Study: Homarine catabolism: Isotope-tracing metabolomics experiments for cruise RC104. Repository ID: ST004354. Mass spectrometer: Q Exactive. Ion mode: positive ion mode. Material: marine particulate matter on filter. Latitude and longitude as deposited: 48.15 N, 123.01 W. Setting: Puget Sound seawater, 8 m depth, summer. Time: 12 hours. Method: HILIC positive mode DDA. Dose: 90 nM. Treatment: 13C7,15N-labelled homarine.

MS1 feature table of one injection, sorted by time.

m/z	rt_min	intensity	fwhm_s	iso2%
159.1687	8.93	7.5e3	18	-
301.9847	8.93	6.9e3	12	-
122.0314	8.95	5.6e4	15	-
179.0849	8.95	4.7e4	12	-
222.1336	8.95	1.3e4	31	-
173.0922	8.95	1.3e4	27	-
131.0817	8.95	1.2e4	57	-
396.3948	8.95	1.1e4	71	-
304.2483	8.95	9.4e3	24	-
143.0138	8.95	9.2e3	8	-
237.1464	8.95	8.8e3	15	-
109.1016	8.95	8.2e3	24	-
182.1176	8.95	6.6e3	16	-
195.0880	8.97	1.8e4	95	-
315.1549	8.97	1.6e4	25	-
267.8691	8.97	1.1e4	8	-
201.8975	8.97	9.7e3	10	-
257.1495	8.97	7.6e3	27	-
355.3682	8.97	7.5e3	30	-
166.0645	9.00	4.3e4	52	-
167.9219	9.00	2.6e4	13	-
213.0942	9.00	1.2e4	14	-
124.0311	9.00	1.2e4	14	-
117.0662	9.00	1.0e4	86	-
335.9852	9.00	9.3e3	9	-
224.9486	9.00	9.2e3	6	-
228.2323	9.00	8.8e3	40	-
170.1289	9.00	8.7e3	59	-
198.0792	9.00	8.0e3	25	-
355.7853	9.00	7.3e3	42	-
123.0555	9.00	7.1e3	30	-
140.8713	9.02	2.3e4	14	-
142.8693	9.02	2.0e4	17	-
199.8995	9.02	1.2e4	13	-
171.0765	9.02	1.0e4	20	-
288.2896	9.02	7.0e3	22	-
130.0500	9.04	5.6e4	21	-
147.9732	9.04	4.7e4	58	-
123.0363	9.04	2.5e4	9	-
161.0960	9.04	2.0e4	5	-
353.7874	9.04	9.5e3	38	-
150.0267	9.04	8.1e3	30	-
238.0935	9.06	1.1e4	31	-
121.0888	9.06	1.1e4	23	-
108.0686	9.06	6.9e3	13	-
144.0785	9.08	2.7e4	10	-
521.3586	9.08	1.1e4	58	-
242.2227	9.08	7.2e3	20	-
168.1231	9.08	7.0e3	10	-
129.1024	9.12	1.6e4	45	-
125.0711	9.12	1.3e4	57	-
315.8454	9.12	1.2e4	22	-
159.0304	9.12	8.3e3	44	-
94.5472	9.12	8.3e3	5	-
193.1337	9.12	7.2e3	45	-
172.1526	9.12	6.9e3	23	-
358.2012	9.12	6.8e3	19	-
114.9869	9.15	2.4e4	22	-
244.1180	9.15	2.0e4	64	-
169.0609	9.15	1.3e4	15	-
603.7458	9.15	1.2e4	15	-
126.0529	9.15	1.1e4	54	-
608.7013	9.15	1.0e4	15	-
610.6993	9.15	1.0e4	16	-
317.8432	9.15	1.0e4	27	-
138.0662	9.15	8.1e3	41	-
309.8722	9.15	7.8e3	22	-
338.9213	9.15	7.8e3	18	-
511.7489	9.15	7.4e3	9	-
513.7468	9.15	7.2e3	12	-
116.9848	9.17	2.6e4	20	-
605.7438	9.17	1.7e4	15	-
312.8877	9.17	1.6e4	19	-
607.7419	9.17	1.4e4	11	-
140.0536	9.17	1.1e4	18	-
612.6975	9.17	9.7e3	11	-
636.7326	9.17	8.1e3	9	-
506.7934	9.17	7.6e3	11	-
340.9192	9.17	6.9e3	11	-
184.0445	9.19	3.1e4	44	-
310.8898	9.19	2.1e4	14	-
161.0961	9.19	2.1e4	62	-
631.7775	9.19	1.1e4	18	-
638.7308	9.19	7.8e3	8	-
426.0164	9.19	7.5e3	24	-
635.7733	9.19	7.3e3	15	-
119.0831	9.19	6.8e3	14	-
395.7589	9.19	6.7e3	19	-
397.7568	9.22	1.3e4	18	-
168.0656	9.22	1.1e4	15	-
633.7754	9.22	1.0e4	21	-
399.7548	9.22	6.6e3	14	-
198.1238	9.24	3.7e4	19	-
285.9045	9.24	1.0e4	47	-
281.9087	9.24	1.0e4	38	-
154.1340	9.24	8.8e3	35	-
117.1025	9.24	8.0e3	34	-
159.0765	9.26	5.8e4	39	-
186.0424	9.26	3.4e4	42	-
160.1333	9.26	1.2e4	23	-
174.0505	9.26	9.4e3	49	-
428.2756	9.26	8.3e3	11	-
301.8820	9.28	1.2e4	51	-
168.0601	9.28	1.1e4	17	-
442.1920	9.28	1.0e4	33	-
425.7880	9.28	8.2e3	15	-
124.0413	9.31	5.7e4	33	-
194.1024	9.31	2.0e4	25	-
170.1176	9.31	1.0e4	30	-
149.1285	9.31	9.7e3	34	-
672.9831	9.31	8.5e3	36	-
163.0754	9.31	7.1e3	24	-
547.9992	9.33	1.1e4	31	-
425.0131	9.36	6.1e4	45	-
149.9713	9.36	4.3e4	59	-
109.0764	9.36	3.8e4	17	-
140.0376	9.36	2.9e4	25	-
421.0172	9.36	2.4e4	44	-
298.1496	9.36	8.7e3	29	-
536.1655	9.36	7.6e3	44	-
182.1177	9.36	7.4e3	28	-
156.0787	9.38	5.1e4	17	-
110.0842	9.38	2.6e4	15	-
401.9371	9.38	7.6e3	45	-
376.8633	9.38	7.3e3	28	-
427.0112	9.40	2.0e4	44	-
674.9812	9.40	1.4e4	32	-
224.0951	9.40	1.2e4	22	-
297.8861	9.40	1.1e4	53	-
137.0710	9.40	1.1e4	25	-
175.0578	9.40	8.8e3	21	-
423.0152	9.42	6.0e4	44	-
164.0918	9.42	4.1e4	45	-
299.8841	9.42	2.1e4	50	-
549.9973	9.42	1.3e4	41	-
312.2297	9.42	1.1e4	52	-
101.0795	9.42	7.6e3	11	-
801.9631	9.42	7.3e3	15	-
89.0603	9.42	6.8e3	33	-
240.1091	9.45	2.5e4	20	-
283.9065	9.45	1.5e4	48	-
288.2030	9.45	9.4e3	24	-
196.0640	9.45	9.0e3	15	-
192.1231	9.47	2.5e4	35	-
165.9240	9.47	2.1e4	56	-
196.0970	9.49	1.8e4	18	-
244.0944	9.49	1.0e4	42	-
142.0543	9.49	8.2e3	32	-
71.0692	9.52	2.5e4	28	-
186.9539	9.52	1.0e4	47	-
229.9781	9.52	7.5e3	32	-
190.0499	9.52	7.4e3	17	-
289.1758	9.54	1.6e4	65	-
113.0713	9.54	7.3e3	55	-
174.1238	9.54	6.8e3	33	-
284.0989	9.56	5.7e4	18	-
227.9804	9.56	5.2e4	49	-
121.0876	9.56	3.9e4	17	-
121.0813	9.56	2.6e4	16	-
676.9789	9.56	1.5e4	32	-
260.9907	9.56	1.2e4	16	-
245.0591	9.56	1.1e4	17	-
258.9928	9.56	1.0e4	7	-
201.8975	9.56	8.5e3	26	-
75.0763	9.56	7.9e3	12	-
164.9815	9.56	7.8e3	32	-
263.1602	9.58	1.4e4	15	-
184.9561	9.58	1.2e4	33	-
224.9485	9.58	8.0e3	25	-
120.0843	9.58	7.6e3	15	-
96.9578	9.58	7.0e3	22	-
358.2012	9.58	6.8e3	23	-
315.3007	9.58	6.7e3	11	-
197.0397	9.61	5.3e4	48	-
243.9581	9.61	4.6e4	56	-
288.8619	9.61	1.8e4	45	-
306.8374	9.61	1.3e4	28	-
115.7486	9.61	1.3e4	11	-
116.3945	9.61	1.2e4	7	-
302.8415	9.61	1.0e4	54	-
120.0780	9.61	8.4e3	10	-
229.1992	9.61	7.0e3	50	-
202.9315	9.63	1.7e4	49	-
306.0809	9.63	8.9e3	12	-
240.9260	9.63	7.8e3	26	-
199.0377	9.65	5.7e4	48	-
156.1020	9.65	2.4e4	18	-
304.8396	9.65	2.1e4	53	-
116.0022	9.65	2.0e4	61	-
140.0107	9.65	1.8e4	39	-
226.1074	9.65	1.3e4	64	-
100.0248	9.65	1.2e4	50	-
290.8598	9.65	1.0e4	29	-
146.0924	9.65	8.1e3	12	-
199.8995	9.65	8.0e3	21	-
321.8721	9.65	7.8e3	11	-
244.2635	9.65	6.6e3	10	-
225.9825	9.67	5.4e4	47	-
241.9600	9.67	4.4e4	56	-
140.0212	9.67	3.5e4	64	-
122.0065	9.67	2.0e4	33	-
200.9336	9.67	1.9e4	39	-
137.9839	9.67	1.8e4	33	-
141.0139	9.67	8.6e3	16	-
181.0309	9.67	7.5e3	21	-
286.8640	9.67	7.5e3	43	-
298.0311	9.67	7.4e3	21	-
388.7970	9.67	7.1e3	7	-
176.9924	9.70	3.1e4	23	-
198.9744	9.70	2.7e4	30	-
143.0485	9.70	1.9e4	63	-
252.1442	9.70	1.9e4	43	-
99.0921	9.70	1.0e4	25	-
226.9464	9.70	9.5e3	26	-
288.2896	9.70	7.3e3	7	-
172.0526	9.70	7.3e3	10	-
184.1810	9.70	7.0e3	28	-
141.0659	9.70	6.9e3	10	-
219.0475	9.70	6.7e3	15	-
154.0863	9.70	6.7e3	15	-
200.0683	9.72	2.2e4	31	-
178.9985	9.72	1.3e4	45	-
197.0085	9.72	1.2e4	29	-
101.9847	9.72	7.4e3	49	-
140.0149	9.72	7.1e3	22	-
165.0641	9.72	6.7e3	26	-
379.0653	9.75	1.8e4	11	-
327.9154	9.75	9.5e3	52	-
224.0564	9.75	7.6e3	40	-
399.9393	9.75	6.7e3	6	-
200.9805	9.77	2.3e4	41	-
381.0631	9.77	1.4e4	8	-
184.1333	9.77	7.7e3	22	-
303.1550	9.80	6.8e4	16	-
260.8899	9.80	1.1e4	14	-
335.1157	9.80	1.0e4	5	-
135.1016	9.80	8.5e3	51	-
118.1228	9.80	8.0e3	38	-
234.1337	9.80	7.3e3	24	-
152.0740	9.82	2.6e4	16	-
174.1489	9.82	1.3e4	13	-
172.1332	9.82	1.2e4	16	-
107.0608	9.82	1.1e4	16	-
244.9123	9.82	8.9e3	9	-
242.2227	9.82	7.6e3	16	-
153.0901	9.84	2.5e4	13	-
191.1026	9.84	1.7e4	25	-
228.2322	9.84	9.5e3	23	-
93.0219	9.84	8.6e3	82	-
97.0846	9.84	7.1e3	14	-
352.2594	9.84	7.0e3	41	-
167.0679	9.84	6.7e3	8	-
82.0144	9.86	1.8e4	63	-
187.1442	9.86	1.7e4	70	-
117.1138	9.86	1.7e4	21	-
109.0814	9.86	1.7e4	13	-
133.0973	9.86	1.2e4	14	-
258.8921	9.86	9.1e3	17	-
247.1006	9.88	2.9e4	21	-
132.1295	9.88	2.7e4	9	-
91.1235	9.88	1.3e4	28	-
259.1289	9.88	1.3e4	16	-
206.1024	9.88	1.1e4	28	-
143.0397	9.88	1.1e4	109	-
239.9569	9.88	1.0e4	18	-
132.0736	9.90	2.8e4	6	-
60.0581	9.90	2.8e4	15	-
131.9606	9.90	1.9e4	14	-
164.1363	9.90	1.7e4	14	-
218.1499	9.90	1.5e4	14	-
132.2095	9.90	1.1e4	9	-
213.0921	9.90	9.7e3	33	-
310.1398	9.90	7.3e3	21	-
137.0514	9.92	4.0e4	6	-
215.1060	9.92	2.9e4	19	-
215.0892	9.92	1.9e4	33	-
89.0796	9.92	1.8e4	50	-
255.9345	9.92	1.6e4	11	-
132.2428	9.92	1.4e4	13	-
184.1082	9.92	1.1e4	41	-
213.1234	9.92	7.3e3	17	-
258.1563	9.92	6.6e3	15	-
131.7107	9.95	4.5e4	13	-
132.4948	9.95	4.1e4	9	-
127.0998	9.95	2.3e4	13	-
800.9666	9.95	1.5e4	10	-
761.9721	9.95	1.4e4	13	-
141.1387	9.95	1.2e4	110	-
262.0774	9.95	8.5e3	13	-
224.1646	9.95	8.3e3	14	-
101.0795	9.95	6.8e3	18	-
300.1653	9.97	3.9e4	17	-
114.5586	9.97	2.0e4	6	-
313.1434	9.97	1.1e4	56	-
237.9590	9.97	9.0e3	16	-
217.1070	9.97	8.5e3	50	-
157.1700	9.97	7.7e3	14	-
759.0137	9.99	4.7e4	16	-
173.0922	9.99	4.6e4	12	-
94.5458	9.99	1.9e4	31	-
255.1074	9.99	1.7e4	10	-
159.0170	9.99	1.3e4	18	-
184.1808	9.99	1.1e4	8	-
168.0689	9.99	1.0e4	8	-
182.0237	10.01	5.2e4	82	-
127.0504	10.01	3.0e4	38	-
172.0369	10.01	2.9e4	30	-
240.0954	10.01	2.6e4	18	-
151.0424	10.01	2.5e4	19	-
244.1292	10.01	2.3e4	17	-
194.0449	10.01	1.6e4	17	-
168.0437	10.01	1.4e4	14	-
802.9628	10.01	1.1e4	12	-
253.9366	10.01	1.1e4	14	-
245.0954	10.01	9.0e3	22	-
194.1177	10.03	6.9e4	162	-
114.1110	10.03	6.7e4	216	-
135.0745	10.03	4.3e4	27	-
761.0107	10.03	3.3e4	34	-
134.6430	10.03	2.5e4	10	-
176.0918	10.03	2.1e4	13	-
183.0339	10.03	1.8e4	19	-
119.0494	10.03	1.8e4	8	-
147.0764	10.03	1.8e4	16	-
201.0870	10.03	1.7e4	21	-
270.1481	10.03	1.5e4	21	-
95.0860	10.03	1.2e4	10	-
198.9652	10.03	1.2e4	11	-
576.0321	10.03	1.2e4	5	-
114.1047	10.03	1.1e4	13	-
190.1438	10.06	5.1e4	26	-
91.0548	10.06	2.2e4	23	-
140.9972	10.06	1.6e4	9	-
757.0170	10.08	6.5e4	21	-
165.0547	10.08	4.9e4	22	-
73.0848	10.08	4.6e4	130	-
61.0404	10.08	4.3e4	23	-
172.0370	10.08	3.6e4	9	-
95.0443	10.08	2.6e4	16	-
123.0442	10.08	2.5e4	21	-
135.0159	10.09	5.3e4	18	-
67.0424	10.09	2.7e4	32	-
73.0767	10.09	2.0e4	88	-
228.0689	10.09	2.0e4	78	-
228.2324	10.09	1.2e4	5	-
136.0755	10.12	5.6e4	24	-
124.0439	10.12	2.0e4	9	-
84.0562	10.12	1.6e4	17	-
91.0422	10.12	1.5e4	17	-
214.9427	10.12	1.5e4	18	-
216.0937	10.12	1.3e4	12	-
234.1853	10.12	1.2e4	21	-
575.0341	10.14	1.5e4	12	-
73.0291	10.16	5.9e4	12	-
261.1443	10.16	2.8e4	11	-
183.0846	10.16	2.4e4	25	-
139.0500	10.16	2.2e4	17	-
95.0496	10.19	3.8e4	37	-
161.1366	10.19	3.5e4	15	-
84.0577	10.19	3.4e4	13	-
169.1063	10.19	3.4e4	20	-
166.1090	10.19	3.3e4	6	-
135.0046	10.19	2.6e4	12	-
135.0893	10.19	2.6e4	14	-
86.0800	10.19	1.5e4	27	-
135.0215	10.20	6.2e4	14	-
134.9015	10.20	6.0e4	9	-
167.1060	10.20	5.1e4	14	-
135.0846	10.20	5.0e4	14	-
65.0229	10.20	2.5e4	12	-
116.1072	10.20	1.6e4	36	-
62.0193	10.22	4.1e4	12	-
61.0114	10.22	3.6e4	17	-
154.9803	10.22	3.2e4	72	-
87.0447	10.22	3.1e4	16	-
99.0558	10.22	2.7e4	35	-
233.1245	10.22	1.9e4	20	-
753.0226	10.25	2.3e4	32	-
216.0954	10.25	2.1e4	50	-
110.0716	10.25	1.9e4	12	-
130.1593	10.27	3.0e4	41	-
60.0452	10.29	6.8e4	85	-
135.0643	10.29	4.5e4	8	-
755.0198	10.29	4.0e4	29	-
147.1145	10.29	2.7e4	6	-
131.5487	10.29	2.0e4	14	-
88.0221	10.31	3.1e4	21	-
88.0956	10.31	3.1e4	4	-
174.1126	10.31	2.7e4	14	-
244.1292	10.31	2.2e4	15	-
215.0879	10.33	2.1e4	32	-
187.1442	10.33	1.6e4	24	-
219.9602	10.33	1.5e4	58	-
101.0714	10.35	4.7e4	19	-
241.1548	10.35	2.3e4	12	-
60.0582	10.37	6.3e4	46	-
128.6882	10.37	2.8e4	6	-
84.0577	10.37	2.7e4	10	-
88.0399	10.37	2.6e4	14	-
722.0164	10.37	2.5e4	20	-
